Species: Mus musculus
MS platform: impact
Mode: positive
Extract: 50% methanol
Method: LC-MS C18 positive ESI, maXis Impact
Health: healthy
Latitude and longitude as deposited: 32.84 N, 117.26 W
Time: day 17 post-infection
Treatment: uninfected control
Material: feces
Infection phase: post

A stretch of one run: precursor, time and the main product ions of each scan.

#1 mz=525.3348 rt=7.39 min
184.0772:100
525.3347:96
104.1119:21
86.1021:7
125.0045:6
496.3323:6
506.3617:5
341.3106:5
496.8351:5
185.0792:4
258.1121:3

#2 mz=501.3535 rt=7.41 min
501.3579:100
467.3121:26
499.3781:25
467.8143:21
499.3326:10
131.0710:5
468.3134:5
230.1218:4
121.1080:4
99.0853:3
461.2631:3

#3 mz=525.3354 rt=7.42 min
525.3351:100
184.0773:88
104.1124:20
86.1019:6
341.3073:5
125.0050:4
185.0813:4
506.3617:4
496.3328:4

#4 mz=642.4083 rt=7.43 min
642.4089:100
469.3672:20
606.3970:17
606.8977:16
131.0760:14
165.0948:11
607.4048:5
346.2762:5
470.3692:4
279.2348:4
357.2337:3
607.8983:3
117.0977:3
103.0821:3
189.1171:3
133.0872:2
175.1389:2
345.2423:2

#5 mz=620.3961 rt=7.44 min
620.3951:100
584.3832:22
584.8860:14
131.0749:13
585.3904:4
103.0788:4
353.2039:2
175.1369:2
540.0111:2
617.3870:2
117.0974:2
132.0791:1
558.0157:1
103.0458:1
327.1808:1
371.2144:1
189.1149:1
429.2829:1

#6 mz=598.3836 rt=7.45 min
598.3831:100
562.3710:21
131.0751:14
562.8735:12
563.3746:4
103.0804:4
175.1411:2
230.1204:2
132.0784:2
117.0960:2
563.8705:1
279.2312:1
462.2784:1
259.1462:1
107.0886:1
121.1058:1
180.0742:1
595.3447:1

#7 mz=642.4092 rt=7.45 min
642.4088:100
606.4004:14
606.9053:10
469.3667:9
131.0761:6
117.0956:5
165.0963:5
175.1379:4
607.4069:3
295.2319:2
103.0795:2
346.2686:2
639.3825:2
613.4064:2
279.2383:2
371.2426:2
199.0297:1
230.1173:1

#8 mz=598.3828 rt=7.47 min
598.3818:100
562.3728:13
562.8729:13
131.0748:8
563.3797:5
103.0814:3
117.0967:3
175.1383:2
569.3939:2
230.1248:1
563.8698:1
303.1446:1
462.2713:1
361.1822:1
595.3545:1
419.2206:1
145.1048:1
569.8853:1

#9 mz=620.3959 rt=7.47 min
620.3960:100
584.3866:8
584.8842:5
131.0752:5
175.1368:3
585.3911:2
117.0964:2
540.0076:2
618.4338:2
371.2116:1
189.1161:1
617.3939:1
591.8845:1
321.2430:1
353.2028:1
186.1279:1
521.2964:1
103.0791:1

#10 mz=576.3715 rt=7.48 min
576.3689:100
540.3596:23
540.8632:16
131.0755:8
541.3618:5
117.0956:4
541.8650:3
103.0792:2
230.1191:2
132.0784:2
157.1280:2
573.3696:1
175.1386:1
375.1948:1

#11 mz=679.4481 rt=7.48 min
679.4457:100
117.0963:6
175.1379:5
677.4143:4
279.2370:3
675.9220:3
233.1816:3
676.4359:2
465.2655:2
280.2390:2
676.9349:2
407.2306:2
115.0809:2
133.0878:2
177.1208:2
639.3888:1
131.0762:1
186.1302:1

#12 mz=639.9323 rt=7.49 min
636.4252:100
636.9199:59
606.9056:52
117.0962:50
606.4026:43
175.1365:28
613.8970:23
333.1601:23
613.3973:22
637.4147:22
133.0921:21
233.1788:19
565.3226:18
449.2370:16
157.1112:15
131.0640:13
638.3802:13
291.2133:12

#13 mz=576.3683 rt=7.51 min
576.3687:100
540.3604:7
540.8582:6
131.0746:4
117.0957:3
175.1380:2
433.2402:2
541.3664:2
573.3351:1
233.1779:1
547.8705:1
87.0492:1
547.3698:1
103.0446:1
317.1524:1
223.1365:1
447.2989:1
375.2053:1

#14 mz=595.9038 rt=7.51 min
117.0955:100
562.3672:78
175.1379:60
562.8734:60
569.3781:51
131.0739:47
477.2678:34
592.4034:31
593.3572:30
535.3122:30
361.1802:28
103.0457:27
291.2200:26
115.0803:25
193.0654:25
563.3716:24
233.1778:23
313.2033:23

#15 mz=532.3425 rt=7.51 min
532.3418:100
496.3343:48
496.8333:25
497.3357:7
131.0740:5
230.1200:3
117.0961:2
389.2596:2
497.8315:2
505.3286:2
175.1395:2
530.3528:2
345.1941:2
403.2350:2
259.1436:2
331.2120:2
529.3361:2
172.0812:1

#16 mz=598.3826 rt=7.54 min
598.3816:100
117.0966:2
569.3784:2
175.1369:2
562.3701:2
569.8829:2
419.2264:1
596.3351:1
103.0424:1
313.2037:1
593.3552:1
477.2654:1
562.8668:1
131.0751:1
99.0847:1
389.2560:1
535.3110:1
87.0496:1

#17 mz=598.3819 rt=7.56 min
598.3820:100
117.0946:2
596.3344:2
562.3698:2
569.3815:2
175.1350:2
419.2298:2
477.2692:2
103.0443:2
595.4510:1
569.8793:1
131.0744:1
361.1803:1
562.8839:1
593.3455:1
233.1758:1
87.0497:1
115.0803:1

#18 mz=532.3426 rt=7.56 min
532.3423:100
496.3320:44
496.8334:26
497.3327:9
131.0743:9
201.0975:2
497.8378:2
117.0931:2
389.2563:2
174.0964:1
327.1818:1

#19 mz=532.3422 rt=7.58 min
532.3419:100
496.3319:44
496.8337:23
497.3378:10
131.0753:7
497.8388:3
201.1015:2
230.1236:2
529.3438:2
467.8110:2
103.0810:2
117.0961:1
175.1114:1
487.3275:1

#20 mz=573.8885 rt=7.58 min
547.3694:100
117.0956:70
491.2828:58
549.3203:45
433.2445:45
547.8676:44
375.2030:41
540.3538:37
103.0440:35
276.0641:30
184.0769:30
175.1380:30
434.2435:28
131.0762:27
487.3209:26
87.0490:26
540.8544:24
570.3780:24

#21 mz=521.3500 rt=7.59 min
184.0780:100
104.1122:25
131.0750:21
481.3697:12
518.3619:6
519.3223:6
125.0035:6
341.3082:5
103.0788:4
86.1013:4
506.3603:4
327.1761:4
482.3702:4
443.2600:4
461.2693:4
117.0959:4
501.3008:4
258.1106:3

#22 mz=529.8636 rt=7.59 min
496.3329:100
496.8321:44
131.0743:16
497.3344:14
233.1783:7
467.3074:6
201.0991:6
142.9434:5
117.0962:5
389.2609:4
461.2704:4
230.1139:4
157.1240:4
527.3347:4

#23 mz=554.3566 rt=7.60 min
554.3544:100
525.3568:4
518.3467:3
313.2771:2
525.8520:2
117.0947:2
145.0886:2
131.0756:2
518.8448:2
447.2585:1
389.2129:1
87.0504:1
331.1747:1
184.0732:1
117.0612:1
313.2069:1
526.3457:1
331.2105:1

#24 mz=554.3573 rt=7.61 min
554.3563:100
525.3494:5
117.0956:4
525.8557:3
389.2142:3
145.0882:2
131.0784:2
526.3607:2
518.3467:2
175.1372:2
447.2584:2
518.8455:1
313.2787:1
331.2051:1
505.2972:1
331.1703:1
87.0506:1
448.2596:1

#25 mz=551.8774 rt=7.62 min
525.3553:100
117.0959:96
525.8575:69
175.1377:45
447.2529:40
331.1714:35
505.2990:33
518.3462:32
99.0854:29
448.2592:29
526.3503:27
233.1762:23
389.2148:21
117.0587:20
313.2786:20
131.0735:20
157.1281:18
175.0972:17

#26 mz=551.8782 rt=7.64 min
525.3536:100
525.8543:76
117.0964:56
389.2133:46
331.1764:45
505.3035:38
117.0599:30
518.3483:28
184.0788:25
389.2569:24
175.1361:23
447.2607:23
313.2010:21
331.2094:21
448.2715:20
313.2839:19
233.1788:17
115.0796:15

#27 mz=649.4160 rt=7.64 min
649.4159:100
613.4055:24
131.0754:18
613.9091:15
117.0956:6
103.0807:5
647.4230:4
614.4105:4
614.9206:3
175.1392:2
403.2331:2
637.3782:2
59.0563:2

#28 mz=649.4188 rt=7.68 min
649.4175:100
335.2595:18
613.4057:12
131.0745:8
613.9088:6
117.0961:5
647.4487:5
336.2636:4
647.4186:3
614.4120:3
175.1364:2
646.4090:2
317.1784:1
313.2020:1
189.1184:1
463.2591:1
620.4118:1
133.0907:1

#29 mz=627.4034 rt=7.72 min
627.4030:100
117.0947:3
591.3936:3
175.1375:2
131.0739:2
598.3995:2
419.2260:1
361.1836:1
389.2520:1
591.9019:1
87.0487:1
313.2028:1
99.0876:1
593.3490:1
598.8970:1
233.1752:1
477.2704:1
335.1941:1

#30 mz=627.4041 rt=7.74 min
627.4025:100
117.0949:3
361.1872:2
175.1379:2
419.2299:2
598.4023:2
598.9034:2
389.2515:2
593.3463:2
103.0441:1
186.1278:1
233.1782:1
131.0770:1
535.3082:1
157.1106:1
591.3894:1
477.2670:1
591.8948:1

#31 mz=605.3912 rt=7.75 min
605.3909:100
165.0959:4
117.0953:3
576.3862:2
175.1375:2
569.3797:2
569.8809:2
131.0743:1
375.2023:1
491.2820:1
233.1781:1
603.4104:1
99.0849:1
389.2530:1
549.3239:1
576.8951:1
157.1279:1
103.0443:1

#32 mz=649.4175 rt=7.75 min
649.4158:100
117.0963:4
471.3825:3
175.1367:3
620.4138:3
647.4307:2
233.1780:2
637.3804:2
405.2140:2
613.3997:2
103.0447:1
521.3016:1
313.2000:1
472.3857:1
115.0783:1
463.2540:1
347.1696:1
157.1278:1

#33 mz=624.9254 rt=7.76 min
622.0302:100
117.0955:72
175.1382:56
598.4026:46
621.4164:39
621.9173:39
593.3524:32
99.0854:30
591.3932:30
87.0504:29
535.3126:28
103.0442:27
477.2678:27
186.1263:25
598.9067:25
233.1804:24
419.2286:23
157.1103:23

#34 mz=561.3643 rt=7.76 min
561.3649:100
525.3528:53
525.8562:23
526.3555:11
131.0741:9
175.1367:2
559.3629:2
403.2288:2
526.8587:2
505.3387:2
558.3638:2
447.2915:2
558.0258:2

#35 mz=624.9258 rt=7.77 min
622.0314:100
117.0978:66
621.4191:53
175.1371:51
621.9201:38
103.0431:33
419.2285:28
598.3982:23
623.0350:22
477.2753:20
99.0854:20
186.1303:19
233.1776:19
593.3503:19
535.3087:18
361.1877:18
147.0700:17
389.2552:17

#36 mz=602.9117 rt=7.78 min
117.0957:100
576.3879:52
175.1372:49
433.2404:34
375.2035:33
233.1786:29
103.0439:27
549.3327:27
576.8912:26
313.2021:23
165.0966:21
317.1606:20
599.4095:20
491.2889:20
186.1275:19
389.2578:19
569.3825:18
331.2077:17

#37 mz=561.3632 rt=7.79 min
561.3632:100
525.3541:40
525.8564:26
526.3581:10
131.0738:7
558.3580:3
559.3867:3
175.1400:2
558.0233:2
447.2910:2
327.1816:2
389.2492:2
461.2693:2
117.0948:2
526.8340:2
505.3344:1
519.3214:1
558.6941:1

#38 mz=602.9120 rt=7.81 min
117.0962:100
599.4047:78
103.0439:68
576.3884:66
175.1372:61
599.9017:58
375.2008:49
576.8868:47
433.2394:44
491.2828:43
165.0993:42
331.2097:39
87.0499:32
161.0834:29
313.2035:27
577.3928:26
601.3757:26
108.0925:24

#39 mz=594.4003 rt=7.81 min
549.3188:100
591.3633:79
117.0958:74
491.2838:56
433.2419:55
561.3591:55
131.0748:54
591.8694:50
592.3655:46
103.0442:43
375.1923:42
590.8673:37
175.1334:29
561.8651:29
525.3585:26
357.1854:23
375.2283:21
233.1779:21

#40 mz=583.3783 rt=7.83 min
583.3771:100
554.3773:6
117.0959:4
554.8746:4
447.2595:2
447.2939:2
131.0765:2
145.0911:2
175.1339:2
547.3708:1
563.3412:1
157.1261:1
505.2965:1
389.2145:1
313.1982:1
117.0608:1
233.1779:1
186.1290:1

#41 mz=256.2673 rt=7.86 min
256.2680:100
102.0958:13

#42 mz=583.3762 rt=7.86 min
583.3762:100
554.3706:5
554.8806:3
389.2173:2
117.0948:2
447.2659:2
505.3026:2
175.1374:2
563.3478:1
331.1796:1
313.2027:1
117.0586:1
145.0897:1
331.2096:1
131.0758:1
255.1576:1
157.1093:1
506.3071:1

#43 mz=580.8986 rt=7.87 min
554.3757:100
554.8758:71
117.0951:49
389.2166:36
175.1358:34
505.3028:28
117.0595:24
447.2623:24
389.2490:23
131.0756:23
563.3416:22
577.3899:20
233.1796:16
313.2013:16
577.8950:16
145.0879:14
186.1251:13
313.1676:13

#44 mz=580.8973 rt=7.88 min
554.3754:100
175.1377:57
563.3428:52
447.2617:46
555.3738:42
117.0945:40
505.2966:34
554.8700:34
577.3863:33
331.1728:33
117.0608:32
389.2178:31
157.1268:27
577.8843:25
131.0766:24
145.0933:21
313.1980:20
429.2834:19

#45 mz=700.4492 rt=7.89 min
700.4507:100
117.0963:7
175.1381:5
233.1775:3
447.2962:2
389.2530:2
313.2044:2
391.1920:2
664.4388:2
157.1077:2
115.0824:2
671.4393:2
158.0797:2
565.3098:2
449.2417:2
505.3357:2
131.0743:1
186.1250:1

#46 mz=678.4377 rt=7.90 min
678.4365:100
131.0748:7
175.1380:5
117.0955:4
642.4285:4
463.2519:2
389.2557:2
642.9161:2
676.4344:2
233.1796:2
99.0854:2
675.4116:2
103.0423:2
405.2047:2
579.3371:2
108.0910:2
331.2121:2
347.1670:2

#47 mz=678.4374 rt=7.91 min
678.4360:100
117.0957:6
175.1371:5
131.0751:3
233.1770:2
642.9225:2
87.0496:2
637.3756:2
186.1288:2
649.9307:2
521.2952:2
642.4328:2
649.4359:1
405.2133:1
313.2033:1
389.2475:1
103.0453:1
463.2490:1

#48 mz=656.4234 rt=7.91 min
656.4245:100
131.0742:4
620.4111:4
117.0953:4
175.1370:3
620.9147:3
233.1778:2
115.0814:2
621.4115:2
627.9182:2
371.2436:2
389.2571:2
157.1285:2
593.3481:1
627.4194:1
157.1098:1
361.1879:1
651.3962:1

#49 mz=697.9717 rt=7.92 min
694.4645:100
117.0956:55
694.9660:37
175.1373:32
695.4589:28
233.1782:21
671.4516:20
449.2404:19
623.3644:18
693.9600:18
507.2798:18
115.0792:16
391.1972:15
681.4006:15
186.1294:14
333.1561:14
157.1300:14
103.0446:14

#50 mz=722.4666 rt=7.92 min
722.4639:100
175.1361:8
117.0958:7
131.0748:4
493.2648:3
377.1808:3
180.0934:3
99.0864:3
233.1783:3
686.9351:3
389.2538:3
313.1965:3
87.0482:2
667.3923:2
435.2220:2
609.3456:2
693.4684:2
349.1832:2

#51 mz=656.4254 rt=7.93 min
656.4252:100
175.1370:4
117.0951:4
627.4236:3
419.2261:2
389.2545:2
535.3085:2
651.3909:2
477.2683:2
233.1770:2
157.1074:1
361.1849:1
593.3533:1
99.0849:1
627.9169:1
131.0766:1
313.1989:1
505.3351:1

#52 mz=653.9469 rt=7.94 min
117.0960:100
175.1366:66
419.2298:45
233.1781:44
627.4238:41
651.3951:40
361.1877:36
389.2556:32
620.4091:30
650.4421:28
186.1293:28
627.9259:25
593.3568:24
535.3177:23
477.2703:22
205.1084:21
331.2121:20
131.0740:20

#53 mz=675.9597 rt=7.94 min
117.0972:100
672.4529:69
175.1367:68
233.1782:48
103.0453:45
672.9553:43
389.2572:34
649.4347:34
405.2124:32
521.2978:31
186.1246:30
447.3004:30
463.2538:28
313.2037:28
131.0736:27
637.3804:26
331.2139:24
347.1721:22

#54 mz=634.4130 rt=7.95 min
634.4116:100
117.0960:5
175.1368:3
99.0853:2
598.8995:2
375.2006:2
605.4073:2
598.4016:2
313.2025:1
433.2466:1
491.2809:1
631.4518:1
186.1301:1
605.9163:1
631.4033:1
131.0751:1
103.0442:1
115.0813:1

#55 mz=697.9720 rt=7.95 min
694.4671:100
694.9677:49
117.0965:27
693.9655:18
681.4051:17
695.4540:17
175.1388:12
103.0438:11
671.4497:10
233.1770:9
313.2002:8
157.1084:7
367.1931:7
694.7717:7
157.1267:6
664.4404:6
695.9658:6
391.1946:5

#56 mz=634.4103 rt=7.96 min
634.4106:100
117.0965:5
605.4061:3
375.2016:2
433.2427:2
549.3269:2
175.1369:2
605.9075:1
233.1768:1
103.0436:1
131.0746:1
115.0814:1
598.4026:1
491.2883:1
313.2015:1
607.3602:1
87.0497:1
331.2079:1

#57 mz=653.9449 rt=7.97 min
117.0962:100
175.1362:93
650.4349:57
651.3900:47
389.2544:38
87.0502:38
157.1059:37
627.4222:37
419.2271:35
652.4013:34
103.0434:32
650.9341:32
233.1761:31
99.0856:31
593.3528:30
477.2720:30
535.3060:29
157.1264:29

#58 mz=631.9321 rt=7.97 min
117.0957:100
175.1379:77
607.3594:44
157.1270:36
233.1777:36
605.4119:35
433.2451:31
549.3192:30
628.4263:30
103.0443:28
389.2544:27
491.2877:26
605.9086:24
375.1990:22
186.1302:21
313.2036:21
99.0864:21
87.0472:20

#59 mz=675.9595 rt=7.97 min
672.4496:100
672.9553:47
117.0967:45
175.1385:27
673.4470:20
649.4437:16
157.1263:16
347.1632:14
405.2126:12
637.3730:12
186.1260:11
579.3337:10
447.2959:10
233.1780:10
389.2458:10
521.2954:9
103.0430:9
115.0780:8

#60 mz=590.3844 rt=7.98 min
590.3849:100
554.3735:34
554.8765:22
555.3775:10
131.0753:8
117.0950:5
389.2501:3
175.1369:3
555.8752:3
447.2917:2
587.3943:2
103.0797:2
255.1578:2
313.2013:2
403.2253:2
563.3729:2
545.3730:1
371.2388:1
